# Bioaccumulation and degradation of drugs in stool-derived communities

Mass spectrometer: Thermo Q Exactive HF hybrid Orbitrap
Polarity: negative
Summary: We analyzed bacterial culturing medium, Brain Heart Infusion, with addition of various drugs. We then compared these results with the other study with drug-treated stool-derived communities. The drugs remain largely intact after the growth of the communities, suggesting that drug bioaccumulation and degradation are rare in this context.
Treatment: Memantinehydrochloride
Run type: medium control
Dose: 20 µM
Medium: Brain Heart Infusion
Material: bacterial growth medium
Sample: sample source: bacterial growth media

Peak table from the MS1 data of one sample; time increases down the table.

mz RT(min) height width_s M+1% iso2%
187.018 1.98 1.6e5 4 - -
158.045 1.99 1.2e6 4 - -
338.110 1.99 8.1e5 3 14 -
61.987 1.99 5.6e5 8 - -
477.247 1.99 3.1e5 2 - -
522.304 1.99 2.6e5 3 - -
283.120 1.99 2.5e5 2 - -
296.100 1.99 2.1e5 3 - -
186.077 1.99 1.6e5 15 - -
554.273 1.99 1.3e5 4 - -
241.083 1.99 1.1e6 3 11 -
94.980 1.99 9.7e5 4 - -
285.113 1.99 4.4e5 3 - -
456.233 1.99 3.5e5 3 24 -
439.293 1.99 2.9e5 4 27 -
363.129 1.99 2.7e5 3 - -
143.034 1.99 2.3e5 7 - -
325.152 1.99 2.2e5 2 - -
198.077 1.99 2.2e5 3 - -
157.014 1.99 1.8e5 9 - -
98.035 1.99 1.7e5 2 - -
62.283 1.99 1.7e5 3 - -
62.284 1.99 1.7e5 3 - -
287.110 1.99 1.7e5 2 - -
169.098 1.99 1.7e5 3 - -
431.192 1.99 1.6e5 4 30 -
349.061 1.99 1.6e5 2 - -
405.236 1.99 1.6e5 3 - -
312.132 1.99 1.4e5 2 - -
184.072 2.00 7.9e5 3 - -
368.194 2.00 4.5e5 3 - -
298.130 2.00 4.0e5 3 18 -
367.105 2.00 3.9e5 6 17 -
414.200 2.00 3.5e5 3 - -
404.171 2.00 2.5e5 3 - -
530.239 2.00 2.4e5 3 25 32
275.045 2.00 2.4e5 3 - -
250.133 2.00 2.1e5 3 - -
149.045 2.00 1.8e5 7 - -
271.145 2.00 1.6e5 3 - -
590.251 2.00 1.5e5 2 - -
258.052 2.00 1.3e5 3 - -
493.315 2.01 3.6e5 3 33 -
388.209 2.01 2.1e5 5 - -
275.071 2.01 2.1e5 5 - -
411.108 2.01 1.6e5 4 - -
399.225 2.01 1.5e5 3 - -
427.293 2.01 1.4e5 4 - -
625.303 2.02 4.5e5 3 39 -
198.088 2.02 3.0e5 2 - -
248.023 2.02 2.2e5 6 - -
78.779 2.02 1.5e5 6 - -
306.157 2.02 8.3e5 3 18 -
299.034 2.02 2.8e5 4 - -
471.282 2.02 2.8e5 3 - -
352.163 2.02 2.5e5 2 - -
406.235 2.02 1.8e5 3 - -
402.225 2.02 1.4e5 3 - -
78.781 2.02 1.4e5 6 - -
357.165 2.03 1.5e6 3 13 -
279.148 2.03 4.5e5 3 - -
60.793 2.03 3.8e5 3 - -
372.157 2.03 3.7e5 3 20 -
458.263 2.03 3.5e5 2 - -
60.792 2.03 3.5e5 3 - -
397.209 2.03 3.0e5 12 16 -
343.096 2.03 3.0e5 3 - -
690.384 2.03 2.6e5 2 51 -
306.167 2.03 2.4e5 3 - -
244.169 2.03 2.3e5 3 - -
199.181 2.03 1.8e5 3 - -
311.159 2.03 1.7e5 3 - -
450.237 2.03 1.5e5 4 - -
418.256 2.03 1.4e5 2 - -
214.083 2.04 1.3e6 4 - -
316.167 2.04 6.9e5 2 - -
582.315 2.04 3.1e5 2 40 -
354.141 2.04 2.8e5 5 - -
195.113 2.04 2.1e5 3 - -
340.224 2.04 1.3e6 9 18 -
346.141 2.04 3.7e5 3 28 -
225.052 2.04 2.1e5 6 - -
289.104 2.04 1.3e5 5 - -
230.103 2.05 1.5e6 3 11 -
887.469 2.05 8.4e5 4 51 19
376.224 2.05 6.5e5 3 36 -
247.039 2.05 4.4e5 3 - -
399.261 2.05 2.7e5 3 - -
212.092 2.05 2.7e5 3 - -
383.194 2.05 1.7e5 12 - -
283.120 2.06 1.4e6 2 17 -
329.126 2.06 3.4e5 2 - -
390.167 2.06 2.5e5 3 - -
333.029 2.06 1.4e5 4 - -
266.115 2.06 5.9e5 3 13 -
235.120 2.06 4.8e5 2 - -
246.848 2.06 2.7e5 3 - -
216.930 2.06 2.6e5 7 - -
344.097 2.06 2.0e5 3 - -
496.315 2.06 1.8e5 3 - -
226.862 2.07 1.3e6 2 - -
144.909 2.07 9.2e5 2 - -
231.932 2.07 8.6e5 17 - -
192.077 2.07 7.7e5 3 9 -
575.203 2.07 3.2e5 3 32 -
523.124 2.07 2.9e5 2 - -
268.032 2.07 2.2e5 5 - -
225.865 2.07 2.0e5 3 - -
187.941 2.07 1.8e5 16 - -
143.901 2.07 1.7e5 3 - -
467.080 2.08 1.1e6 2 18 -
165.076 2.08 6.2e5 3 - -
412.209 2.08 5.1e5 3 21 -
306.157 2.08 4.5e5 2 - -
80.964 2.08 3.0e5 2 - -
439.139 2.08 2.4e5 3 - -
352.163 2.08 2.4e5 2 - -
215.086 2.08 2.1e5 6 - -
317.007 2.08 1.3e5 8 - -
519.159 2.09 1.3e6 3 23 -
267.092 2.09 1.0e6 2 11 -
144.029 2.09 1.0e6 2 - -
634.325 2.09 8.0e5 4 42 8
322.072 2.09 7.3e5 3 12 -
240.099 2.09 4.6e5 2 - -
295.052 2.09 4.5e5 3 14 44
421.137 2.09 3.4e5 2 18 -
211.082 2.09 3.1e5 3 - -
487.187 2.09 2.0e5 3 - -
332.114 2.09 2.0e5 3 - -
358.083 2.09 1.9e5 3 - -
125.024 2.09 1.9e5 3 - -
313.098 2.09 1.5e5 2 - -
173.056 2.09 1.3e6 3 7 -
316.167 2.09 1.2e6 2 17 -
113.035 2.09 8.1e5 3 - -
143.045 2.09 4.0e5 3 - -
537.239 2.09 3.2e5 2 - -
391.149 2.09 2.5e5 3 - -
763.372 2.09 1.7e5 2 - -
588.308 2.09 1.5e5 3 - -
509.237 2.10 5.0e5 2 23 -
442.218 2.10 4.4e5 3 - -
404.113 2.10 3.5e5 3 - -
364.201 2.10 2.3e5 3 - -
145.991 2.10 2.0e5 4 - -
413.277 2.10 1.6e5 6 26 -
191.001 2.10 1.5e5 3 - -
359.107 2.10 1.4e5 3 - -
353.172 2.10 1.4e5 6 - -
375.121 2.11 2.5e5 3 - -
527.157 2.11 2.3e5 2 - -
539.268 2.11 2.1e5 2 35 -
498.257 2.11 2.0e5 2 - -
685.361 2.11 1.5e5 2 - -
188.035 2.11 1.5e5 2 - -
324.094 2.11 1.3e5 3 - -
441.236 2.12 9.8e5 3 22 -
245.114 2.12 9.5e5 5 - -
116.071 2.12 8.4e5 16 - -
671.306 2.12 3.6e5 3 30 -
100.003 2.12 3.1e5 4 - -
493.188 2.12 2.7e5 2 - -
303.050 2.12 2.0e5 3 - -
125.035 2.12 1.7e5 3 - -
501.185 2.12 1.7e5 2 - -
477.213 2.12 1.5e5 2 - -
135.030 2.12 1.3e5 3 - -
68.995 2.12 9.5e5 7 - -
259.130 2.12 7.8e5 6 11 -
261.055 2.12 7.7e5 3 10 -
234.101 2.12 7.1e5 2 - -
378.143 2.12 4.3e5 4 - -
153.066 2.12 3.5e5 3 - -
281.125 2.12 2.3e5 2 - -
392.220 2.12 2.3e5 4 - -
385.246 2.12 1.9e5 3 - -
361.137 2.12 1.8e5 3 - -
264.076 2.12 1.8e5 3 - -
468.247 2.12 1.6e5 3 - -
454.232 2.12 1.5e5 3 - -
443.178 2.12 1.4e5 3 - -
271.095 2.12 1.3e5 5 - -
285.157 2.12 1.3e5 2 - -
625.336 2.13 1.5e6 4 39 9
139.984 2.13 1.1e6 3 - -
61.987 2.13 6.1e5 4 - -
348.193 2.13 2.6e5 3 - -
412.134 2.13 2.2e5 3 - -
264.055 2.13 1.4e5 3 - -
587.330 2.13 1.4e5 3 - -
692.400 2.13 1.3e5 3 - -
314.184 2.14 1.5e6 2 13 -
342.167 2.14 1.0e6 3 21 -
219.008 2.14 5.1e5 3 - -
358.181 2.14 4.1e5 6 21 -
264.088 2.14 4.0e5 3 - -
203.067 2.14 3.0e5 6 - -
429.218 2.14 2.2e5 3 28 -
362.209 2.14 1.8e5 2 - -
440.201 2.14 1.6e5 5 - -
415.220 2.14 1.6e5 4 - -
437.277 2.14 1.0e6 6 - -
295.112 2.14 8.4e5 3 14 -
526.234 2.14 3.9e5 2 - -
322.131 2.14 3.4e5 2 27 -
302.162 2.14 1.9e5 2 - -
317.135 2.14 1.8e5 3 - -
302.151 2.15 6.6e5 2 - -
112.963 2.15 2.0e5 9 - -
195.114 2.15 2.0e5 2 - -
233.173 2.15 1.9e5 3 - -
678.385 2.15 1.4e5 2 - -
344.146 2.16 7.8e5 2 14 -
424.184 2.16 4.4e5 2 - -
214.072 2.16 3.0e5 8 - -
333.029 2.16 2.9e5 2 - -
477.272 2.16 2.6e5 3 33 -
215.140 2.16 2.0e5 3 - -
536.262 2.16 1.9e5 3 - -
280.083 2.16 1.7e5 2 - -
367.163 2.16 1.6e5 2 - -
296.100 2.17 5.9e5 2 - -
233.167 2.17 4.9e5 2 - -
428.202 2.17 3.1e5 3 - -
603.266 2.17 2.5e5 2 - -
552.268 2.17 2.2e5 2 - -
439.209 2.17 2.1e5 4 - -
128.959 2.17 1.8e5 9 - -
183.092 2.17 1.7e5 2 - -
431.231 2.17 1.6e5 5 - -
470.215 2.17 1.6e5 3 - -
360.195 2.17 5.1e5 4 21 -
438.281 2.17 2.8e5 5 - -
579.352 2.17 2.7e5 2 - -
343.149 2.17 2.5e5 2 - -
399.261 2.17 2.0e5 3 - -
535.278 2.17 1.8e5 2 - -
197.066 2.18 3.8e5 3 - -
219.089 2.18 2.8e5 2 - -
255.065 2.18 1.6e5 2 - -
228.088 2.19 2.8e5 5 - -
522.330 2.19 2.1e5 4 38 -
419.170 2.19 2.1e5 3 - -
207.836 2.19 1.3e6 2 - -
151.061 2.19 5.9e5 3 - -
209.833 2.19 4.3e5 2 - -
302.162 2.19 4.1e5 2 - -
198.808 2.19 3.9e5 3 - -
256.822 2.19 3.3e5 2 - -
258.819 2.19 3.3e5 2 - -
219.845 2.19 3.2e5 2 - -
125.872 2.19 3.2e5 2 - -
133.015 2.19 3.0e5 3 - -
396.171 2.19 2.8e5 2 - -
205.073 2.19 2.6e5 2 - -
435.238 2.19 2.6e5 2 - -
401.204 2.19 1.9e5 3 - -
257.151 2.19 1.5e5 2 - -
261.813 2.19 1.4e5 2 - -
223.072 2.20 1.5e6 2 - -
376.152 2.20 1.5e6 2 15 -
256.119 2.20 1.3e6 3 10 -
350.185 2.20 1.2e6 4 20 41
180.066 2.20 8.8e5 3 - -
380.196 2.20 8.0e5 2 - -
227.049 2.20 7.9e5 3 - -
545.283 2.20 6.8e5 2 51 -
259.049 2.20 6.5e5 2 - -
338.139 2.20 5.8e5 2 - -
92.927 2.20 5.7e5 6 - -
344.219 2.20 5.7e5 3 - -
426.236 2.20 4.8e5 2 - -
98.798 2.20 4.6e5 2 - -
98.800 2.20 4.2e5 2 - -
221.902 2.20 3.8e5 2 - -
486.203 2.20 3.7e5 2 - -
353.147 2.20 3.5e5 2 - -
412.173 2.20 3.3e5 5 - -
201.088 2.20 3.2e5 1 - -
473.254 2.20 3.2e5 3 - -
132.867 2.20 3.2e5 6 - -
134.865 2.20 2.7e5 3 - -
315.156 2.20 2.6e5 4 - -
292.096 2.20 2.5e5 3 - -
151.039 2.20 2.4e5 3 - -
268.088 2.20 2.3e5 3 - -
359.146 2.20 2.3e5 3 - -
333.131 2.20 2.2e5 3 - -
475.252 2.20 2.2e5 3 - -
301.140 2.20 1.9e5 6 - -
111.008 2.20 1.9e5 2 - -
180.899 2.20 1.6e5 7 - -
394.158 2.20 1.5e5 2 - -
275.071 2.20 1.4e5 3 - -
396.155 2.20 1.4e5 3 - -
356.129 2.21 1.4e6 3 20 -
162.800 2.21 1.4e6 5 - -
392.106 2.21 1.3e6 3 - -
302.151 2.21 1.3e6 2 21 -
592.291 2.21 1.0e6 2 - -
427.220 2.21 9.0e5 2 23 -
177.040 2.21 8.6e5 3 - -
463.197 2.21 8.1e5 2 15 29
197.012 2.21 7.6e5 5 - -
266.091 2.21 7.5e5 3 - -
162.879 2.21 7.0e5 5 - -
230.114 2.21 6.9e5 3 - -
338.128 2.21 6.9e5 2 - -
166.017 2.21 6.8e5 2 - -
324.156 2.21 5.7e5 3 - -
374.115 2.21 5.2e5 2 - -
234.044 2.21 4.8e5 2 - -
94.924 2.21 4.7e5 3 - -
360.133 2.21 4.6e5 2 - -
116.017 2.21 4.6e5 2 - -
407.113 2.21 4.4e5 2 - -
394.102 2.21 4.1e5 2 - -
246.098 2.21 3.6e5 4 - -
285.146 2.21 3.4e5 3 - -
230.067 2.21 3.2e5 3 - -
289.141 2.21 3.2e5 3 - -
254.016 2.21 3.1e5 2 - -
320.125 2.21 3.1e5 2 - -
174.839 2.21 2.9e5 5 - -
469.230 2.21 2.9e5 3 - -
172.842 2.21 2.9e5 3 - -
505.194 2.21 2.7e5 6 - -
192.033 2.21 2.7e5 2 - -
301.070 2.21 2.6e5 3 - -
594.289 2.21 2.4e5 2 - -
451.140 2.21 2.3e5 2 - -
413.204 2.21 2.3e5 4 - -
302.066 2.21 2.2e5 3 - -
134.943 2.21 2.2e5 3 - -
256.059 2.21 2.1e5 3 - -
407.207 2.21 1.9e5 5 - -
348.193 2.21 1.9e5 3 - -
308.102 2.21 1.9e5 3 - -
250.039 2.21 1.8e5 2 - -
232.119 2.21 1.8e5 3 - -
256.130 2.21 1.8e5 3 - -
246.044 2.21 1.8e5 4 - -
83.530 2.21 1.8e5 3 - -
362.131 2.21 1.7e5 2 - -
468.247 2.21 1.5e5 3 - -
208.934 2.22 1.4e6 4 - -
80.974 2.22 1.3e6 2 - -
564.260 2.22 1.3e6 3 30 31
217.030 2.22 9.0e5 5 - -
210.931 2.22 6.1e5 3 - -
183.015 2.22 5.4e5 3 - -
132.945 2.22 5.4e5 4 - -
482.298 2.22 5.2e5 2 - -
227.033 2.22 4.4e5 3 - -
602.331 2.22 3.9e5 2 - -
230.153 2.22 3.8e5 4 - -
274.141 2.22 3.7e5 2 - -
185.165 2.22 3.6e5 3 - -
272.125 2.22 3.6e5 3 - -
651.325 2.22 3.3e5 3 34 -
384.169 2.22 2.6e5 3 - -
269.037 2.22 2.3e5 3 - -
168.832 2.22 2.1e5 3 - -
83.529 2.22 1.8e5 3 - -
174.040 2.22 1.8e5 5 - -
158.842 2.22 1.6e5 4 - -
74.535 2.22 1.6e5 3 - -
66.283 2.22 1.4e5 3 - -
415.163 2.22 1.4e5 3 - -
353.112 2.22 1.3e5 3 - -
414.180 2.22 1.3e5 3 - -
336.170 2.22 1.5e6 4 20 31
427.185 2.22 1.4e6 5 - -
687.421 2.22 7.3e5 3 40 -
159.845 2.22 5.9e5 4 - -
429.181 2.22 5.3e5 4 - -
174.946 2.22 4.3e5 3 - -
483.246 2.22 4.0e5 5 - -
162.830 2.22 3.9e5 4 - -
236.929 2.22 3.1e5 3 - -
285.076 2.22 2.8e5 3 - -
172.957 2.22 2.4e5 3 - -
374.141 2.22 2.0e5 3 - -
372.154 2.22 1.8e5 4 - -
74.536 2.22 1.7e5 3 - -
137.071 2.22 1.5e5 3 - -
153.868 2.23 1.2e6 4 - -
417.218 2.23 8.2e5 2 - -
155.865 2.23 7.2e5 4 - -
290.139 2.23 6.7e5 2 - -
337.089 2.23 6.7e5 2 - -
453.195 2.23 5.9e5 3 - -
136.891 2.23 5.4e5 3 - -
372.144 2.23 4.5e5 3 - -
87.972 2.23 4.2e5 2 - -
328.113 2.23 3.5e5 2 - -
193.979 2.23 2.5e5 3 - -
261.055 2.23 2.5e5 4 - -
264.099 2.23 2.3e5 3 - -
